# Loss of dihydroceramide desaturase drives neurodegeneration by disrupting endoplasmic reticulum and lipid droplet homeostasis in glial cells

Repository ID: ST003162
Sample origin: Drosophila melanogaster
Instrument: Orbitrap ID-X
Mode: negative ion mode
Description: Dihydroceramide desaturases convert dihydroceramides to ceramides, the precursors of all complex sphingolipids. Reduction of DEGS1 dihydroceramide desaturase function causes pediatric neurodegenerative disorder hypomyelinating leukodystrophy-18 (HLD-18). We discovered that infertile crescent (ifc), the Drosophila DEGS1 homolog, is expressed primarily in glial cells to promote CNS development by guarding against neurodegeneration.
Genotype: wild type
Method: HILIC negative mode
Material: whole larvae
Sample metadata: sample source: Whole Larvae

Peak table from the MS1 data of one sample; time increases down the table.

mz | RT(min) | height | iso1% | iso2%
89.019 | 1.28 | 2.1e4 | - | -
185.022 | 1.28 | 3.6e4 | - | -
114.020 | 1.28 | 2.7e4 | - | -
714.509 | 1.28 | 2.5e4 | 33 | -
686.479 | 1.28 | 1.9e4 | - | -
141.031 | 1.29 | 1.9e4 | - | -
115.004 | 1.29 | 1.3e4 | - | -
97.041 | 1.30 | 8.9e4 | - | -
147.030 | 1.30 | 2.2e4 | - | -
90.028 | 1.31 | 1.5e5 | - | -
116.035 | 1.31 | 1.9e4 | - | -
88.041 | 1.32 | 8.7e4 | - | -
121.029 | 1.33 | 8.7e4 | - | -
790.526 | 1.33 | 6.7e4 | 48 | -
74.025 | 1.33 | 2.6e4 | - | -
816.541 | 1.33 | 3.8e4 | - | -
764.510 | 1.33 | 3.0e4 | - | -
76.970 | 1.34 | 6.0e4 | - | -
844.573 | 1.34 | 1.7e4 | 41 | -
116.928 | 1.35 | 2.9e4 | - | -
793.543 | 1.36 | 1.8e4 | - | -
82.954 | 1.38 | 1.8e4 | - | -
121.029 | 1.39 | 7.5e4 | - | -
130.087 | 1.39 | 3.8e4 | - | -
110.940 | 1.39 | 2.1e4 | - | -
818.558 | 1.40 | 4.2e4 | 47 | -
816.544 | 1.40 | 2.8e4 | - | -
792.539 | 1.40 | 2.7e4 | 42 | -
96.977 | 1.40 | 2.4e4 | - | -
151.040 | 1.41 | 6.0e4 | - | -
97.041 | 1.42 | 4.5e4 | - | -
116.025 | 1.42 | 3.3e4 | - | -
90.010 | 1.42 | 2.5e4 | - | -
151.040 | 1.43 | 7.7e4 | - | -
112.052 | 1.43 | 4.5e4 | - | -
131.035 | 1.43 | 2.4e4 | - | -
76.012 | 1.43 | 1.4e4 | - | -
88.040 | 1.44 | 8.1e4 | - | -
92.025 | 1.44 | 3.0e4 | - | -
121.029 | 1.45 | 7.6e4 | - | -
116.929 | 1.45 | 4.6e4 | - | -
791.530 | 1.45 | 2.5e4 | - | -
792.541 | 1.45 | 2.4e4 | - | -
107.025 | 1.45 | 2.2e4 | - | -
135.945 | 1.46 | 5.7e4 | - | -
143.108 | 1.47 | 6.7e4 | - | -
112.052 | 1.47 | 4.5e4 | - | -
790.527 | 1.47 | 3.5e4 | - | -
141.021 | 1.48 | 3.5e4 | - | -
98.025 | 1.48 | 3.3e4 | - | -
99.020 | 1.49 | 5.5e4 | - | -
90.010 | 1.49 | 3.0e4 | - | -
108.996 | 1.50 | 1.0e5 | 2 | -
121.029 | 1.50 | 7.9e4 | - | -
143.108 | 1.50 | 7.6e4 | - | -
119.025 | 1.50 | 3.6e4 | - | -
129.092 | 1.50 | 2.5e4 | - | -
76.970 | 1.51 | 7.1e4 | - | -
144.045 | 1.52 | 7.9e4 | - | -
115.076 | 1.52 | 3.8e4 | 7 | -
95.980 | 1.52 | 3.4e4 | - | -
92.025 | 1.52 | 5.5e4 | - | -
110.940 | 1.54 | 6.5e4 | - | -
99.020 | 1.54 | 5.2e4 | - | -
82.030 | 1.54 | 1.7e4 | - | -
141.021 | 1.55 | 5.7e4 | - | -
119.025 | 1.55 | 4.8e4 | - | -
90.010 | 1.55 | 4.0e4 | - | -
195.086 | 1.56 | 1.2e5 | - | -
99.926 | 1.56 | 2.6e4 | - | -
109.942 | 1.56 | 2.6e4 | - | -
792.542 | 1.57 | 2.0e4 | 40 | -
791.530 | 1.57 | 1.6e4 | - | -
258.921 | 1.57 | 1.5e4 | - | -
149.001 | 1.58 | 2.8e4 | - | -
126.905 | 1.58 | 2.8e4 | - | -
90.028 | 1.58 | 7.1e4 | - | -
188.035 | 1.59 | 2.0e5 | 9 | -
818.558 | 1.59 | 1.9e4 | - | -
173.489 | 1.59 | 1.3e4 | - | -
92.025 | 1.60 | 1.1e5 | - | -
165.019 | 1.60 | 7.8e4 | 7 | -
119.025 | 1.60 | 6.2e4 | - | -
121.041 | 1.60 | 5.6e4 | - | -
107.025 | 1.60 | 5.4e4 | - | -
110.940 | 1.61 | 1.2e5 | - | -
141.021 | 1.61 | 6.7e4 | - | -
159.031 | 1.61 | 4.8e4 | 8 | -
112.986 | 1.61 | 4.2e4 | - | -
110.976 | 1.61 | 1.6e4 | - | -
195.086 | 1.62 | 1.7e5 | - | -
122.025 | 1.63 | 7.2e4 | - | -
100.023 | 1.63 | 3.0e4 | - | -
128.035 | 1.65 | 1.4e5 | - | -
144.012 | 1.65 | 5.9e4 | 10 | -
110.940 | 1.66 | 1.4e5 | - | -
119.025 | 1.66 | 7.0e4 | - | -
98.025 | 1.66 | 4.0e4 | - | -
325.184 | 1.66 | 2.2e4 | - | -
172.958 | 1.66 | 1.6e4 | - | -
